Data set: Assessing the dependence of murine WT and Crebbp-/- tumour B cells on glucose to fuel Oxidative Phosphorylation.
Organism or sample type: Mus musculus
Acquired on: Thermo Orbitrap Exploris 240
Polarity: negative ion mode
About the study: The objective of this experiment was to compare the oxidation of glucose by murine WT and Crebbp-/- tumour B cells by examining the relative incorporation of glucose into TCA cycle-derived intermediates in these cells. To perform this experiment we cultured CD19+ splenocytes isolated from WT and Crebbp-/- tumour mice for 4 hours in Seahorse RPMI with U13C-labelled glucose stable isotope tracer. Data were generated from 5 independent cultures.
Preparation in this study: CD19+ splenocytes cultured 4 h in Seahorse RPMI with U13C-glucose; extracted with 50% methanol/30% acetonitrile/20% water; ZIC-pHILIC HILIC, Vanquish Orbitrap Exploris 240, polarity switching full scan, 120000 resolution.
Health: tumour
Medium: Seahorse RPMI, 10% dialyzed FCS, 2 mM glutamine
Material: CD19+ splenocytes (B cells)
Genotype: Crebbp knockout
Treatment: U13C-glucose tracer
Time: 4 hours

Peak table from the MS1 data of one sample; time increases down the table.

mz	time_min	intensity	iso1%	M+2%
481.748	1.55	7.8e4	-	-
181.087	1.55	7.6e4	-	-
183.102	1.56	1.1e5	-	-
105.038	1.56	7.8e4	-	-
155.071	1.56	6.2e4	-	-
129.056	1.58	6.0e5	-	-
226.108	1.58	3.6e5	-	-
241.145	1.58	3.2e5	-	-
357.062	1.58	3.0e5	-	-
101.061	1.58	3.0e5	-	-
115.076	1.58	2.9e5	-	-
503.207	1.58	2.9e5	-	-
213.077	1.58	2.3e5	-	-
420.170	1.58	2.0e5	-	-
157.087	1.58	1.9e5	-	-
187.098	1.58	1.8e5	-	-
224.093	1.58	1.8e5	-	-
199.061	1.58	1.7e5	-	-
170.082	1.58	1.6e5	-	-
241.072	1.58	1.5e5	-	-
227.129	1.58	1.4e5	-	-
143.071	1.58	1.4e5	-	-
225.077	1.58	1.3e5	-	-
197.082	1.58	1.1e5	-	-
173.118	1.58	1.0e5	-	-
254.103	1.58	1.0e5	-	-
241.108	1.58	8.8e4	-	-
211.098	1.58	8.8e4	-	-
229.108	1.58	8.8e4	-	-
127.040	1.58	7.7e4	-	-
196.098	1.58	5.6e4	-	-
135.045	1.58	5.0e4	-	-
367.172	1.59	8.1e5	-	-
541.391	1.59	4.1e5	25	-
171.066	1.59	3.8e5	-	-
201.077	1.59	3.3e5	-	-
296.114	1.59	3.2e5	-	-
243.087	1.59	2.6e5	-	-
209.045	1.59	2.5e5	-	-
199.098	1.59	2.5e5	-	-
227.092	1.59	1.9e5	-	-
327.109	1.59	1.7e5	-	-
217.108	1.59	1.7e5	-	-
156.067	1.59	1.6e5	-	-
181.062	1.59	1.5e5	-	-
185.046	1.59	1.4e5	-	-
313.129	1.59	1.4e5	-	-
297.134	1.59	1.4e5	-	-
136.991	1.59	1.3e5	-	-
312.145	1.59	1.2e5	-	-
271.119	1.59	1.1e5	-	-
457.298	1.59	9.4e4	-	-
245.103	1.59	9.3e4	-	-
231.088	1.59	9.1e4	-	-
257.103	1.59	8.1e4	-	-
277.108	1.59	7.9e4	-	-
221.082	1.59	7.6e4	-	-
285.134	1.59	6.9e4	-	-
285.098	1.59	5.5e4	-	-
73.030	1.61	6.3e5	5	-
394.170	1.61	5.3e5	-	-
311.114	1.61	3.5e5	-	-
215.092	1.61	2.6e5	-	-
157.051	1.61	2.3e5	-	-
173.046	1.61	2.2e5	-	-
205.064	1.61	1.8e5	-	-
229.072	1.61	1.7e5	-	-
282.098	1.61	1.5e5	-	-
188.093	1.61	1.1e5	-	-
242.103	1.61	1.1e5	-	-
329.124	1.61	1.0e5	-	-
353.188	1.61	9.0e4	-	-
119.035	1.61	9.0e4	-	-
98.967	1.61	8.1e4	-	-
240.124	1.61	7.7e4	-	-
326.125	1.61	6.9e4	-	-
189.040	1.61	4.5e4	-	-
129.019	1.63	4.5e5	-	-
184.062	1.63	4.1e5	15	-
244.119	1.63	2.9e5	-	-
187.061	1.63	2.6e5	-	-
240.088	1.63	1.0e5	-	-
372.126	1.63	1.0e5	-	-
189.077	1.63	9.8e4	-	-
175.061	1.63	7.2e4	-	-
328.140	1.63	6.3e4	-	-
207.114	1.63	5.6e4	-	-
198.077	1.63	5.4e4	-	-
245.067	1.63	4.6e4	-	-
218.103	1.64	7.4e5	13	-
140.072	1.64	3.5e5	-	-
215.056	1.64	2.3e5	-	-
91.040	1.64	1.9e5	-	-
164.035	1.64	8.1e4	-	-
203.056	1.64	7.3e4	-	-
216.088	1.64	7.3e4	-	-
527.407	1.64	4.7e4	-	-
211.010	1.64	4.4e4	-	-
114.056	1.64	4.3e4	-	-
139.007	1.66	2.9e5	-	-
147.030	1.66	1.3e5	-	-
259.082	1.66	4.7e4	-	-
402.193	1.66	3.8e4	-	-
127.015	1.66	3.8e4	-	-
183.078	1.67	2.0e5	-	-
207.066	1.67	1.3e5	-	-
174.077	1.67	6.9e4	-	-
192.103	1.67	4.4e4	-	-
168.050	1.69	4.2e5	-	-
179.035	1.69	8.7e4	-	-
380.186	1.69	6.9e4	-	-
308.058	1.69	5.9e4	-	-
580.258	1.69	4.0e4	-	-
82.961	1.70	7.6e4	-	-
88.040	1.70	7.2e4	-	-
184.109	1.70	6.4e4	-	-
94.993	1.70	5.6e4	-	-
127.051	1.70	5.3e4	-	-
519.202	1.70	3.9e4	-	-
103.040	1.70	3.8e4	-	-
90.971	1.72	1.7e5	-	-
133.051	1.72	1.2e5	-	-
240.022	1.72	6.4e4	-	-
143.916	1.72	4.8e4	-	-
217.066	1.72	3.8e4	-	-
93.001	1.73	9.9e4	-	-
166.059	1.73	6.2e4	-	-
212.093	1.73	4.4e4	-	-
102.056	1.75	2.1e5	-	-
272.019	1.75	9.7e4	-	-
378.146	1.75	7.6e4	-	-
268.071	1.75	6.8e4	-	-
266.038	1.75	5.4e4	-	-
170.046	1.75	3.7e4	-	-
166.058	1.76	7.0e4	-	-
130.051	1.76	4.3e4	-	-
170.997	1.78	7.5e5	-	-
355.098	1.78	2.4e5	14	13
161.046	1.78	1.5e5	-	-
191.035	1.78	6.9e4	-	-
116.035	1.78	6.3e4	-	-
87.020	1.78	4.0e4	-	-
377.142	1.80	5.7e5	-	-
632.256	1.80	1.2e5	-	-
79.957	1.80	1.1e5	-	-
118.051	1.80	9.7e4	-	-
399.124	1.80	4.8e4	-	-
527.133	1.80	4.7e4	-	-
156.943	1.80	4.2e4	-	-
250.037	1.81	1.5e5	-	-
178.051	1.81	5.8e4	-	-
305.994	1.81	5.4e4	-	-
206.047	1.83	4.4e5	-	-
312.011	1.83	8.1e4	-	-
505.151	1.83	4.1e4	-	-
395.090	1.84	4.0e4	-	-
106.041	1.86	1.1e5	-	-
92.022	1.86	4.7e4	-	-
183.089	1.86	4.2e4	-	-
149.001	1.89	4.4e4	-	-
165.058	1.90	1.2e5	-	-
798.569	1.90	4.3e4	-	-
556.326	1.92	3.6e5	28	-
80.917	1.92	3.8e4	-	-
103.999	1.93	2.6e5	-	-
94.030	1.93	4.2e4	-	-
75.008	1.95	3.8e5	-	-
74.991	1.95	7.9e4	-	-
357.047	1.95	7.5e4	-	-
80.965	1.96	6.6e5	-	-
141.021	1.96	5.3e4	-	-
71.014	2.01	1.8e5	-	-
239.023	2.01	4.7e4	-	-
98.025	2.03	4.1e5	-	-
172.958	2.03	1.7e5	-	-
448.364	2.03	1.4e5	-	-
98.949	2.03	6.4e4	-	-
806.498	2.03	4.6e4	-	-
179.056	2.03	4.5e4	-	-
154.947	2.03	4.1e4	-	-
89.043	2.04	6.2e5	4	-
168.050	2.04	2.9e5	-	-
149.108	2.06	6.3e5	-	-
103.999	2.06	3.2e5	-	-
115.030	2.06	1.6e5	-	-
165.058	2.06	1.3e5	-	-
220.062	2.06	1.0e5	-	-
290.029	2.06	9.9e4	-	-
121.041	2.06	6.6e4	-	-
168.082	2.07	4.7e4	-	-
392.031	2.07	4.5e4	-	-
124.040	2.07	4.0e4	-	-
108.996	2.09	2.4e5	-	-
839.563	2.09	3.8e4	-	-
89.043	2.10	6.7e5	-	-
75.018	2.10	1.1e5	-	-
154.051	2.10	3.8e4	-	-
100.946	2.12	4.1e5	-	-
410.042	2.12	6.6e4	-	-
786.529	2.13	1.5e5	47	-
